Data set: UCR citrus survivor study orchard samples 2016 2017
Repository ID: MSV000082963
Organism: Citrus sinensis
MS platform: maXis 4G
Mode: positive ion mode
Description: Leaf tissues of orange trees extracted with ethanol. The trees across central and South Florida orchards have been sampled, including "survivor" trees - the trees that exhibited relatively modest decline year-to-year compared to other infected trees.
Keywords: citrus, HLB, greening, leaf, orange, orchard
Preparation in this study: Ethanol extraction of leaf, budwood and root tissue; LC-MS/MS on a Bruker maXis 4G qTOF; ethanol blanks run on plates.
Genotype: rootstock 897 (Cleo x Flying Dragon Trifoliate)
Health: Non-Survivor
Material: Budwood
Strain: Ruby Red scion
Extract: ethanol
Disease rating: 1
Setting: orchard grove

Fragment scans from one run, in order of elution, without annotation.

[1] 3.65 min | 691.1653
<pre>
(691.1606, 999)
(201.0567, 355)
(337.1049, 346)
(338.1124, 209)
(137.0621, 189)
(355.1227, 175)
(213.0591, 159)
(305.0853, 150)
(337.0540, 141)
(177.0620, 111)
(325.1112, 96)
(370.1202, 95)
(356.1151, 89)
(307.0529, 84)
(629.2092, 78)
(657.2340, 77)
(278.0916, 75)
(596.1829, 75)
(307.0724, 71)
(207.0674, 70)
(215.0648, 68)
(277.0840, 64)
(290.0553, 62)
(319.0438, 62)
(326.0973, 62)
(297.7033, 61)
(162.0660, 59)
(308.0985, 59)
</pre>

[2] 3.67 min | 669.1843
<pre>
(337.1077, 999)
(355.1198, 663)
(325.1085, 312)
(305.0779, 291)
(137.0626, 272)
(201.0534, 208)
(245.0614, 191)
(306.0826, 187)
(356.1186, 176)
(277.0818, 162)
(235.0763, 155)
(161.0609, 140)
(307.0988, 138)
(338.1093, 132)
(322.0944, 128)
(213.0541, 127)
(301.0685, 125)
(293.0784, 111)
(290.0528, 98)
(261.0826, 96)
(303.1552, 93)
(577.2315, 81)
(205.0800, 79)
(262.0701, 77)
(307.1900, 76)
(319.1078, 76)
(175.0371, 74)
(309.1263, 72)
</pre>

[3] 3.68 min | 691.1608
<pre>
(691.1709, 999)
(337.0533, 686)
(337.1074, 506)
(201.0581, 386)
(356.1263, 378)
(305.0825, 373)
(338.1132, 287)
(137.0594, 190)
(213.0592, 177)
(277.0871, 159)
(325.1068, 149)
(138.0499, 133)
(264.0765, 130)
(278.0491, 120)
(301.0798, 117)
(279.0901, 107)
(565.9939, 104)
(290.0622, 99)
(544.2914, 99)
(294.0841, 94)
(120.9947, 91)
(249.0670, 89)
(234.0675, 86)
(284.1093, 86)
(309.1127, 86)
(163.0478, 83)
(296.0973, 83)
(292.0748, 81)
</pre>

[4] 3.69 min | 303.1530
<pre>
(303.1533, 999)
(294.1501, 67)
(288.1462, 48)
(281.1548, 33)
(295.1462, 27)
(256.0996, 26)
(296.1218, 25)
(140.0585, 23)
(260.1253, 23)
(246.0960, 21)
(127.1005, 20)
(186.0837, 20)
(201.1483, 20)
(143.0524, 19)
(228.0795, 19)
(180.0617, 19)
(220.1187, 19)
(236.0326, 18)
(239.1139, 17)
(285.1263, 17)
(154.0136, 16)
(251.1059, 16)
(279.0197, 16)
(217.1095, 16)
(151.0523, 15)
(182.0745, 15)
(257.1242, 15)
(297.1513, 15)
</pre>

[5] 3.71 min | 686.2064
<pre>
(337.1089, 999)
(355.1176, 653)
(325.1090, 498)
(305.0840, 340)
(201.0560, 189)
(356.1226, 189)
(277.0829, 174)
(177.0533, 131)
(202.0621, 118)
(326.1169, 118)
(137.0571, 114)
(337.0498, 112)
(273.0614, 106)
(304.0745, 106)
(263.0803, 104)
(306.0828, 100)
(181.0854, 97)
(209.0838, 97)
(309.1155, 93)
(487.1578, 89)
(293.0838, 85)
(434.1562, 85)
(294.0887, 81)
(262.0592, 77)
(684.1957, 75)
(206.0641, 73)
(290.0316, 73)
(683.7720, 73)
</pre>

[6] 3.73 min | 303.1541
<pre>
(303.1550, 999)
(294.1494, 93)
(265.1096, 81)
(288.1483, 41)
(235.1385, 23)
(227.1068, 22)
(197.0797, 19)
(290.1526, 19)
(167.1598, 16)
(245.1144, 16)
(254.0433, 15)
(291.0885, 15)
(220.0968, 14)
(221.1079, 14)
(284.1210, 14)
(292.0866, 14)
(289.1533, 14)
(151.0887, 13)
(186.0322, 13)
(285.8548, 13)
(153.0559, 13)
(256.0905, 13)
(111.0838, 12)
(164.0712, 12)
(295.1516, 12)
(155.0135, 12)
(262.1049, 11)
(289.0958, 11)
</pre>

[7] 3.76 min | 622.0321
<pre>
(622.0297, 999)
(540.0140, 123)
(558.0215, 49)
(455.9893, 39)
(211.9205, 34)
(476.9981, 31)
(355.1520, 30)
(349.9652, 29)
(586.6875, 29)
(413.9765, 28)
(539.9292, 28)
(311.1938, 28)
(161.1054, 27)
(275.1511, 27)
(131.0479, 26)
(175.1055, 26)
(283.1026, 26)
(540.1498, 26)
(343.1474, 25)
(441.1147, 25)
(227.0891, 24)
(245.9392, 24)
(295.9611, 23)
(352.9548, 23)
(491.8488, 23)
(599.1898, 23)
(267.9512, 23)
(285.0656, 23)
</pre>

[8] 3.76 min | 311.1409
<pre>
(311.1385, 999)
(208.2332, 143)
(141.1328, 101)
(269.0876, 98)
(241.9688, 95)
(300.0921, 95)
(151.0408, 92)
(249.1728, 86)
(301.1455, 86)
(270.0077, 82)
(227.9218, 79)
(296.1312, 79)
(212.8560, 76)
(192.9168, 73)
(280.1431, 73)
(306.6778, 70)
(263.2164, 67)
(215.0608, 63)
(257.0394, 63)
(289.9238, 63)
(153.1289, 60)
(161.1119, 60)
(230.0928, 57)
(263.0924, 57)
(287.9423, 54)
(231.0356, 38)
</pre>

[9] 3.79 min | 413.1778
<pre>
(413.1777, 999)
(227.0895, 169)
(250.2179, 29)
(187.0987, 28)
(212.9820, 26)
(187.0626, 24)
(207.0757, 24)
(269.1118, 24)
(78.0511, 23)
(402.1184, 23)
(321.0953, 22)
(397.3329, 22)
(411.2269, 22)
(305.0758, 21)
(354.0716, 21)
(325.0765, 20)
(200.0771, 19)
(232.9790, 19)
(337.1035, 19)
(233.0829, 18)
(255.2853, 18)
(402.1481, 18)
(394.1931, 17)
(411.1826, 17)
(355.1122, 16)
(399.0690, 16)
(175.0404, 15)
(201.0562, 15)
</pre>

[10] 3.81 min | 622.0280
<pre>
(622.0264, 999)
(393.9772, 88)
(539.9975, 87)
(265.9468, 66)
(270.9385, 63)
(285.9609, 61)
(331.9556, 61)
(245.9277, 55)
(619.8146, 50)
(561.0445, 45)
(234.1089, 44)
(399.1014, 44)
(175.0386, 43)
(171.0281, 40)
(558.0269, 39)
(477.9857, 38)
(455.9949, 37)
(207.0643, 36)
(308.9214, 36)
(337.1096, 36)
(539.9606, 36)
(433.0990, 35)
(476.0060, 35)
(131.0701, 34)
(119.0491, 33)
(197.1118, 33)
(469.1104, 33)
(289.9466, 31)
</pre>

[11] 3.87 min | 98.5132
<pre>
(87.0041, 999)
(93.0389, 69)
</pre>

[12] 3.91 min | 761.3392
<pre>
(761.3325, 999)
(337.1090, 98)
(733.3637, 96)
(207.0675, 88)
(162.0674, 75)
(425.3033, 60)
(487.2134, 60)
(389.0406, 55)
(234.0637, 54)
(384.1822, 51)
(181.0492, 50)
(448.1971, 50)
(384.1434, 48)
(264.9424, 47)
(227.0877, 45)
(619.3050, 45)
(676.3541, 45)
(149.0530, 44)
(375.1280, 44)
(354.1628, 42)
(361.0922, 42)
(420.1823, 42)
(217.0470, 41)
(307.0954, 41)
(325.0876, 41)
(705.2022, 41)
(137.0643, 40)
(197.0209, 40)
</pre>

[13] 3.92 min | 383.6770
<pre>
(383.6751, 999)
(355.1234, 119)
(323.2769, 71)
(146.0726, 61)
(375.1777, 61)
(376.6820, 61)
(162.0732, 56)
(339.1230, 56)
(188.0344, 54)
(245.1096, 54)
(155.0665, 52)
(135.0137, 50)
(175.0318, 50)
(197.0500, 50)
(277.0858, 48)
(249.0457, 46)
(231.0692, 44)
(244.9942, 44)
(246.0325, 44)
(248.0885, 42)
(310.1382, 40)
(375.6750, 40)
(225.0457, 38)
(374.6689, 38)
(166.0212, 36)
(179.0926, 36)
(217.0545, 36)
(277.1441, 36)
</pre>

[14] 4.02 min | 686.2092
<pre>
(355.1155, 999)
(337.1029, 655)
(325.1112, 341)
(201.0570, 256)
(137.0609, 215)
(337.0510, 186)
(277.0891, 178)
(338.1025, 151)
(278.0938, 125)
(213.0560, 119)
(395.1287, 119)
(444.5011, 114)
(360.7778, 108)
(356.1224, 102)
(273.0609, 96)
(294.0732, 96)
(432.1082, 96)
(123.0427, 93)
(274.1753, 93)
(87.0474, 90)
(179.0795, 90)
(119.0503, 84)
(121.1276, 79)
(127.0421, 79)
(159.0546, 79)
(295.1064, 79)
(115.0567, 76)
(133.0697, 76)
</pre>

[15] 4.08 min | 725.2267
<pre>
(419.1333, 999)
(725.2332, 304)
(389.0840, 294)
(404.1096, 271)
(420.1367, 257)
(207.0670, 159)
(722.2478, 92)
(421.1662, 88)
(175.0393, 81)
(366.0956, 81)
(274.0396, 77)
(337.0949, 69)
(325.0866, 67)
(405.1234, 65)
(723.2427, 58)
(103.0390, 56)
(359.7494, 56)
(420.0544, 56)
(127.0329, 54)
(419.0523, 54)
(589.1221, 54)
(696.2203, 52)
(700.3876, 52)
(265.0886, 50)
(462.7376, 48)
(517.1627, 48)
(615.1506, 48)
(390.0881, 46)
</pre>

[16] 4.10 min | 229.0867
<pre>
(229.0890, 999)
(147.0431, 216)
(213.0582, 170)
(211.0749, 137)
(202.0589, 116)
(159.0387, 112)
(124.9668, 104)
(127.0230, 104)
(181.9502, 104)
(204.9713, 104)
(128.0648, 100)
(145.9869, 100)
(200.1670, 100)
(149.0106, 87)
(149.0599, 87)
(179.9687, 87)
(214.0604, 87)
(201.0552, 83)
</pre>

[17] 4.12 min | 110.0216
<pre>
(87.0052, 999)
(96.0122, 181)
(99.0124, 122)
(105.0154, 89)
(97.0126, 87)
(95.0129, 73)
(82.9932, 66)
(98.0144, 56)
</pre>

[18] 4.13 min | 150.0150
<pre>
(150.0145, 999)
(105.0340, 207)
(132.0078, 123)
(140.9549, 110)
(122.0146, 101)
(131.0120, 101)
(146.0310, 48)
</pre>

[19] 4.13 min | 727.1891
<pre>
(207.0667, 999)
(175.0390, 199)
(183.0697, 133)
(149.0643, 112)
(337.1081, 108)
(119.0449, 91)
(181.0460, 91)
(385.1422, 91)
(207.0414, 89)
(682.5768, 87)
(179.0722, 85)
(725.2324, 85)
(147.0489, 81)
(162.0291, 79)
(205.0891, 75)
(140.0745, 69)
(324.2229, 66)
(345.0750, 64)
(398.0750, 64)
(673.6506, 64)
(419.1524, 62)
(636.8464, 60)
(204.9486, 58)
(247.1140, 58)
(278.8584, 58)
(319.0875, 58)
(706.2052, 58)
(208.0705, 56)
</pre>

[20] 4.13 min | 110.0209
<pre>
(87.0035, 999)
(96.0107, 805)
(77.9983, 363)
(105.0139, 321)
(98.0090, 224)
</pre>

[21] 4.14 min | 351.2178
<pre>
(351.2161, 999)
(349.1758, 157)
(149.0689, 96)
(315.0906, 96)
(174.0429, 93)
(331.1799, 75)
(349.2768, 75)
(177.1306, 72)
(207.0641, 72)
(227.2033, 69)
(269.0281, 69)
(322.0917, 67)
(175.0372, 64)
(258.9608, 64)
(333.3186, 64)
(151.0960, 59)
(163.0791, 59)
(245.0621, 59)
(275.1971, 59)
(277.0935, 56)
(153.0571, 51)
(316.9747, 51)
(89.0601, 45)
(237.1293, 45)
(326.9461, 40)
(325.9208, 37)
(334.6645, 37)
</pre>

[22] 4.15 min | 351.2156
<pre>
(351.2130, 999)
(121.0676, 108)
(191.1236, 79)
(255.9839, 79)
(337.0999, 72)
(333.2910, 69)
(266.1415, 66)
(286.8779, 66)
(209.0644, 62)
(137.9746, 59)
(246.9130, 53)
(348.9803, 53)
</pre>

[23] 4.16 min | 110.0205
<pre>
(87.0066, 999)
(96.0126, 288)
(110.0186, 235)
(97.0123, 136)
</pre>

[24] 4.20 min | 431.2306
<pre>
(431.2253, 999)
(111.0449, 136)
(169.0849, 113)
(227.1341, 113)
(187.0947, 99)
(129.0538, 97)
(245.1414, 95)
(83.0509, 86)
(320.9223, 86)
(373.1894, 86)
(374.9754, 79)
(176.0796, 76)
(377.1392, 67)
(133.0270, 65)
(256.9073, 65)
(429.1593, 62)
(267.0476, 60)
(207.0619, 58)
(385.0992, 58)
(352.1448, 55)
(247.0162, 53)
(281.1262, 53)
(414.8447, 53)
(425.0677, 53)
(141.0925, 49)
(271.8983, 49)
(149.0611, 46)
(189.1070, 46)
</pre>

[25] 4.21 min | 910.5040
<pre>
(910.5068, 999)
(438.2349, 574)
(650.3934, 569)
(208.0702, 351)
(207.0646, 331)
(261.1278, 262)
(175.0395, 247)
(385.1241, 242)
(321.1599, 232)
(242.1081, 213)
(311.1794, 213)
(811.4162, 208)
(233.1247, 188)
(850.9353, 188)
(151.0754, 173)
(892.5114, 173)
(341.1829, 168)
(339.1542, 163)
(422.2493, 163)
(782.0146, 158)
(237.0564, 153)
(882.5094, 153)
(883.4875, 153)
(321.0775, 148)
(812.4700, 148)
(907.8477, 148)
(543.1769, 139)
(399.0996, 134)
</pre>

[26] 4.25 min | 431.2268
<pre>
(431.2266, 999)
(111.0468, 232)
(245.1390, 177)
(169.0846, 149)
(129.0542, 127)
(187.0983, 127)
(247.0855, 125)
(292.9550, 91)
(328.1320, 89)
(162.1018, 86)
(429.0196, 86)
(325.1077, 72)
(184.0960, 66)
(378.8134, 66)
(417.0924, 66)
(229.0878, 64)
(373.1841, 64)
(410.9337, 64)
(159.1414, 61)
(227.1306, 58)
(280.0873, 58)
(304.0684, 58)
(226.0857, 55)
(155.0152, 50)
(289.1111, 50)
(360.9196, 50)
(151.0437, 44)
(373.1404, 44)
</pre>

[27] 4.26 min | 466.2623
<pre>
(245.1384, 999)
(431.2314, 828)
(187.0999, 426)
(111.0463, 240)
(373.1874, 231)
(227.0935, 213)
(246.1409, 189)
(129.0547, 177)
(432.2337, 171)
(169.0888, 168)
(446.1785, 114)
(311.0128, 111)
(439.3046, 102)
(85.0336, 96)
(96.0899, 96)
(330.2428, 93)
(327.1237, 87)
(413.1687, 87)
(157.1005, 84)
(247.0893, 81)
(403.1153, 81)
(219.1733, 72)
(257.0332, 72)
(227.1327, 69)
(337.0554, 69)
(294.9370, 66)
(127.0555, 63)
(279.1295, 63)
</pre>

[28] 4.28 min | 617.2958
<pre>
(617.2937, 999)
(169.0526, 123)
(393.9763, 99)
(267.9460, 85)
(386.1159, 83)
(476.2301, 76)
(592.6796, 76)
(614.2120, 72)
(128.1071, 69)
(351.9596, 69)
(454.2306, 69)
(264.9510, 65)
(447.0819, 65)
(255.1194, 60)
(566.0759, 60)
(329.9665, 58)
(149.9487, 56)
(199.1103, 56)
(207.0764, 56)
(179.0520, 54)
(268.1477, 54)
(310.1883, 54)
(461.8174, 54)
(244.9282, 52)
(408.2362, 52)
(468.0158, 52)
(291.9334, 47)
(330.9955, 47)
</pre>

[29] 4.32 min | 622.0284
<pre>
(622.0298, 999)
(181.0461, 113)
(339.1145, 63)
(413.9776, 61)
(223.1784, 58)
(455.9895, 58)
(243.9403, 57)
(539.9442, 55)
(540.0200, 54)
(351.9594, 52)
(212.8929, 51)
(109.0314, 49)
(313.1230, 49)
(563.5427, 46)
(398.9814, 44)
(228.8811, 43)
(510.7146, 41)
(229.0531, 40)
(287.9439, 40)
(427.9803, 40)
(590.6330, 38)
(610.2007, 38)
(151.0415, 35)
(172.9652, 35)
(245.1919, 35)
(250.0372, 35)
(291.0175, 35)
(315.0834, 35)
</pre>

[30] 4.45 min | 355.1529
<pre>
(355.1513, 999)
(353.2314, 846)
(86.0979, 126)
(185.0222, 65)
(89.0603, 60)
(286.0248, 58)
(307.0541, 52)
(261.1089, 49)
(314.0492, 47)
(321.0476, 41)
(201.0619, 39)
(290.1810, 39)
(238.1184, 36)
(265.0861, 36)
(101.0715, 35)
(261.8963, 33)
(262.0676, 33)
(203.0359, 31)
(220.9343, 31)
(221.1281, 30)
(290.0662, 30)
(305.0768, 30)
(135.1143, 28)
(329.0571, 25)
(353.1555, 22)
(353.4266, 20)
(125.0539, 19)
(298.8915, 19)
</pre>

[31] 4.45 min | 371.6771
<pre>
(371.6781, 999)
(349.6657, 225)
(362.6703, 120)
(340.6584, 115)
(341.1542, 85)
(201.1156, 84)
(327.6514, 71)
(336.1667, 70)
(350.6795, 54)
(298.1556, 53)
(350.1604, 53)
(329.6603, 52)
(348.6658, 52)
(353.6633, 52)
(326.6576, 50)
(335.6628, 46)
(315.6637, 45)
(310.9665, 43)
(331.6600, 41)
(89.9924, 40)
(349.1727, 39)
(285.1207, 37)
(317.8179, 37)
(218.9688, 36)
(260.1152, 35)
(328.1621, 35)
(222.0955, 34)
(235.0866, 33)
</pre>

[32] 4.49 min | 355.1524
<pre>
(355.1509, 999)
(353.2311, 515)
(137.0646, 84)
(201.8766, 84)
(215.1114, 84)
(286.9823, 81)
(220.9295, 75)
(352.0771, 54)
(237.1029, 51)
(268.9434, 51)
(292.0280, 51)
(353.0677, 48)
(161.1246, 39)
(185.0190, 36)
</pre>

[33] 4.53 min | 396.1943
<pre>
(396.1943, 999)
(382.1952, 170)
(339.6554, 61)
(387.6749, 29)
(333.6777, 26)
(275.1200, 25)
(382.7007, 25)
(331.6680, 21)
(337.6888, 19)
(373.6821, 19)
(306.1463, 18)
(218.0887, 17)
(261.1217, 17)
(282.1696, 16)
(346.1713, 16)
(383.2071, 16)
(325.1591, 16)
(248.0562, 15)
(375.2213, 15)
(228.1007, 15)
(310.1184, 15)
(365.0620, 14)
(190.0788, 14)
(260.8335, 14)
(347.6797, 14)
(364.6731, 14)
(126.1181, 13)
(312.1628, 13)
</pre>

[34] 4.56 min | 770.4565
<pre>
(753.4313, 999)
(754.4331, 523)
(226.1175, 329)
(396.2254, 240)
(755.4326, 195)
(509.3087, 174)
(747.4149, 174)
(396.1928, 122)
(753.3583, 113)
(640.3490, 95)
(245.1327, 94)
(339.1974, 87)
(641.3486, 80)
(470.2375, 78)
(725.4332, 73)
(612.3559, 67)
(481.3244, 59)
(217.1337, 56)
(510.3108, 55)
(577.3019, 52)
(243.1491, 49)
(748.4197, 46)
(634.3328, 45)
(396.7004, 40)
(198.1222, 39)
(583.3173, 39)
(382.6930, 38)
(397.2234, 37)
</pre>

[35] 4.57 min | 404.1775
<pre>
(404.1807, 999)
(271.0573, 106)
(177.0583, 104)
(269.1154, 94)
(347.1472, 90)
(278.1330, 82)
(293.1371, 82)
(240.0862, 80)
(318.1233, 78)
(399.1539, 78)
(144.0867, 75)
(389.2026, 75)
(390.1770, 75)
(149.0584, 68)
(393.8554, 68)
(324.1345, 66)
(271.1457, 64)
(227.0732, 57)
(290.9880, 57)
(153.0983, 54)
(357.0475, 54)
(358.9590, 54)
(190.9831, 52)
(295.0062, 52)
(201.1104, 49)
(217.1365, 49)
(227.0225, 49)
(296.1039, 49)
</pre>

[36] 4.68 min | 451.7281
<pre>
(451.7274, 999)
(388.6943, 48)
(437.7246, 38)
(310.1981, 33)
(296.1369, 32)
(259.1167, 30)
(310.1520, 28)
(352.6825, 27)
(323.1379, 26)
(336.1984, 26)
(130.0728, 23)
(298.1326, 21)
(315.1324, 21)
(324.1449, 20)
(399.0920, 20)
(296.9022, 19)
(199.1226, 19)
(317.0992, 19)
(176.0735, 18)
(335.1450, 18)
(444.2453, 18)
(447.9274, 18)
(389.7090, 18)
(442.7263, 18)
(444.7303, 17)
(332.6567, 16)
(406.1886, 16)
(255.0813, 16)
</pre>

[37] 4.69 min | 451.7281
<pre>
(451.7281, 999)
(437.7349, 97)
(345.6655, 46)
(402.7190, 28)
(388.1916, 26)
(402.2113, 26)
(410.1982, 25)
(280.1310, 25)
(372.6667, 23)
(350.6707, 23)
(443.2294, 21)
(239.0996, 21)
(252.1289, 21)
(324.1259, 20)
(345.1652, 20)
(381.1839, 20)
(267.1245, 19)
(414.7191, 19)
(366.2134, 18)
(379.2014, 18)
(353.3329, 17)
(168.1059, 17)
(396.1970, 17)
(408.2002, 17)
(425.1994, 17)
(222.0812, 16)
(348.1335, 16)
(368.6570, 16)
</pre>

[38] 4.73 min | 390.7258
<pre>
(86.0968, 999)
(284.1369, 425)
(256.1426, 207)
(116.0746, 203)
(272.1749, 180)
(187.0850, 172)
(101.0740, 168)
(149.0261, 168)
(131.0693, 157)
(384.2010, 157)
(257.1521, 138)
(185.1318, 134)
(200.1064, 119)
(211.0230, 103)
(241.1780, 103)
(332.6920, 103)
(136.9233, 100)
(186.1256, 100)
(212.9719, 96)
(285.1674, 96)
(169.0143, 92)
(185.1056, 92)
(322.9325, 92)
(152.9772, 88)
(326.6665, 84)
(341.1555, 84)
(355.2119, 80)
(356.2285, 80)
</pre>

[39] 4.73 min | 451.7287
<pre>
(451.7290, 999)
(437.7286, 43)
(409.6927, 37)
(250.0822, 31)
(389.2010, 28)
(296.1377, 28)
(420.6991, 27)
(294.1430, 27)
(200.1040, 23)
(442.7199, 22)
(444.7304, 22)
(337.1520, 21)
(315.6733, 19)
(438.2289, 19)
(352.6804, 19)
(201.1059, 18)
(245.1450, 18)
(289.9315, 17)
(381.2102, 17)
(183.1218, 17)
(262.1066, 17)
(308.9910, 17)
(324.1482, 17)
(367.1867, 17)
(377.2204, 17)
(394.6899, 17)
(345.6635, 16)
(429.0771, 16)
</pre>

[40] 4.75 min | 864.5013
<pre>
(864.4970, 999)
(450.2738, 347)
(620.3779, 321)
(337.1851, 263)
(521.3057, 226)
(765.4268, 199)
(266.1533, 140)
(195.1119, 126)
(169.0970, 125)
(422.2767, 124)
(240.1346, 123)
(621.3739, 113)
(818.3847, 107)
(522.3091, 105)
(592.3831, 102)
(581.3100, 92)
(245.1239, 73)
(695.4011, 72)
(803.4346, 62)
(493.3114, 61)
(325.2301, 57)
(451.2721, 56)
(434.2304, 54)
(338.1891, 50)
(766.4211, 50)
(694.3843, 47)
(238.1631, 46)
(218.1383, 45)
</pre>

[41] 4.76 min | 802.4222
<pre>
(802.4190, 999)
(781.4388, 126)
(337.1076, 125)
(774.4160, 80)
(284.1436, 67)
(322.2820, 64)
(257.1465, 61)
(785.4328, 56)
(329.0905, 54)
(702.8471, 54)
(120.0765, 53)
(283.1977, 53)
(397.2199, 48)
(717.3674, 48)
(135.1183, 45)
(754.4510, 45)
(398.2101, 43)
(499.1393, 43)
(597.3375, 43)
(90.9770, 42)
(346.1753, 42)
(564.3154, 42)
(671.8711, 42)
(282.9951, 40)
(330.9031, 38)
(679.0043, 38)
(311.9061, 37)
(616.3611, 37)
</pre>

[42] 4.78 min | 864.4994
<pre>
(864.5020, 999)
(620.3772, 213)
(337.1858, 205)
(450.2723, 178)
(521.3112, 114)
(266.1501, 109)
(765.4202, 75)
(217.1372, 67)
(422.2790, 56)
(451.2736, 51)
(766.4437, 49)
(522.3110, 46)
(342.1812, 43)
(240.1381, 40)
(245.1297, 40)
(325.2278, 37)
(694.3715, 36)
(355.1187, 36)
(337.1194, 35)
(424.2502, 32)
(523.3263, 32)
(195.1164, 29)
(836.4771, 28)
(169.0924, 28)
(267.1679, 26)
(309.1942, 24)
(425.2681, 24)
(408.2377, 23)
</pre>

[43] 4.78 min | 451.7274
<pre>
(451.7303, 999)
(437.7292, 85)
(438.2470, 44)
(403.1906, 35)
(443.7353, 34)
(184.0658, 32)
(345.0443, 32)
(322.2744, 30)
(205.0917, 29)
(268.1256, 29)
(339.6597, 29)
(389.6967, 29)
(439.7235, 29)
(443.2547, 27)
(442.7190, 27)
(233.8468, 26)
(338.6570, 26)
(376.0205, 26)
(407.2083, 26)
(429.7417, 26)
(141.1043, 25)
(210.0591, 25)
(214.1051, 25)
(245.1300, 25)
(315.1520, 25)
(177.1061, 24)
(364.2048, 23)
(403.0225, 23)
</pre>

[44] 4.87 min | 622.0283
<pre>
(622.0289, 999)
(558.0181, 114)
(311.9566, 86)
(245.9437, 76)
(395.1183, 67)
(586.7021, 67)
(475.9968, 63)
(539.9943, 63)
(393.9715, 59)
(604.3034, 59)
(606.0617, 48)
(580.9868, 44)
(287.9382, 43)
(501.2248, 41)
(314.0492, 40)
(493.1808, 40)
(296.1996, 38)
(414.8652, 38)
(440.7854, 38)
(524.1133, 38)
(238.9736, 36)
(288.9376, 36)
(459.8910, 36)
(495.0845, 36)
(610.5229, 36)
(188.0745, 35)
(207.0605, 35)
(418.8873, 35)
</pre>

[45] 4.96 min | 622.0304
<pre>
(622.0311, 999)
(393.9708, 107)
(414.9711, 71)
(475.9995, 70)
(332.1147, 68)
(269.9374, 66)
(291.9404, 66)
(208.9659, 63)
(478.0091, 59)
(267.9439, 47)
(287.0966, 47)
(393.9253, 47)
(212.9211, 46)
(286.8650, 46)
(351.0171, 46)
(353.2735, 46)
(397.8893, 46)
(179.0733, 44)
(288.9248, 44)
(352.8405, 41)
(232.0524, 37)
(249.9078, 37)
(491.0326, 37)
(245.9442, 34)
(274.9368, 34)
(394.0344, 34)
(477.2014, 34)
(228.9085, 32)
</pre>

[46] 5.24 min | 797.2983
<pre>
(395.1687, 999)
(396.1730, 147)
(425.1225, 136)
(395.0755, 33)
(395.1072, 32)
(397.1732, 29)
(426.1233, 22)
(763.0291, 22)
(427.1270, 21)
(398.1986, 21)
</pre>

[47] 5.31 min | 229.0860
<pre>
(229.0891, 999)
(204.9762, 152)
(175.0404, 135)
(211.0778, 124)
(186.9561, 113)
(124.9589, 106)
(101.0035, 92)
(151.0399, 92)
(216.0521, 92)
(181.9583, 89)
(205.0747, 89)
(153.9543, 78)
(159.0480, 64)
(187.0469, 64)
(145.9340, 53)
(91.9818, 42)
</pre>

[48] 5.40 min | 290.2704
<pre>
(290.2667, 999)
(242.2463, 418)
(268.0304, 90)
(176.0031, 78)
(195.1379, 78)
(192.1768, 75)
(78.0591, 73)
(215.0698, 73)
(99.0801, 70)
(107.0680, 70)
(122.0834, 68)
(123.0414, 68)
(99.0456, 66)
(238.0385, 66)
(112.9886, 56)
(119.0898, 56)
(261.1389, 56)
(266.9069, 51)
(278.9476, 51)
(108.9929, 44)
(270.0687, 41)
(243.1270, 39)
(243.2525, 39)
(272.2536, 39)
(264.9623, 32)
</pre>

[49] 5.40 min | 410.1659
<pre>
(410.1652, 999)
(139.0605, 716)
(388.8915, 466)
(291.0163, 333)
(198.0293, 300)
(343.8914, 283)
(357.2291, 283)
(350.9000, 200)
</pre>

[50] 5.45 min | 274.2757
<pre>
(274.2784, 999)
(235.1326, 242)
(106.0886, 157)
(272.2607, 145)
(229.0908, 138)
(256.2646, 104)
(250.9519, 97)
(83.0099, 94)
(255.2224, 82)
(100.0704, 79)
(153.0226, 75)
(170.0755, 72)
(199.0642, 69)
(173.0026, 63)
(252.9584, 63)
(240.7270, 53)
(233.0324, 50)
(255.2514, 50)
(214.9129, 35)
</pre>

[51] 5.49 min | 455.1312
<pre>
(455.1307, 999)
(425.0868, 339)
(392.9018, 62)
(342.9055, 55)
(440.1102, 52)
(399.0300, 49)
(351.0432, 46)
(300.9226, 44)
(369.0341, 41)
(441.1028, 41)
(284.9840, 39)
(164.9214, 37)
(135.0002, 36)
(159.0413, 34)
(410.9583, 33)
(425.0111, 31)
(263.0504, 29)
(329.1305, 29)
(430.8930, 29)
(226.9376, 28)
(277.1320, 28)
(397.0854, 26)
(431.0354, 26)
(426.9421, 23)
(227.8801, 20)
</pre>
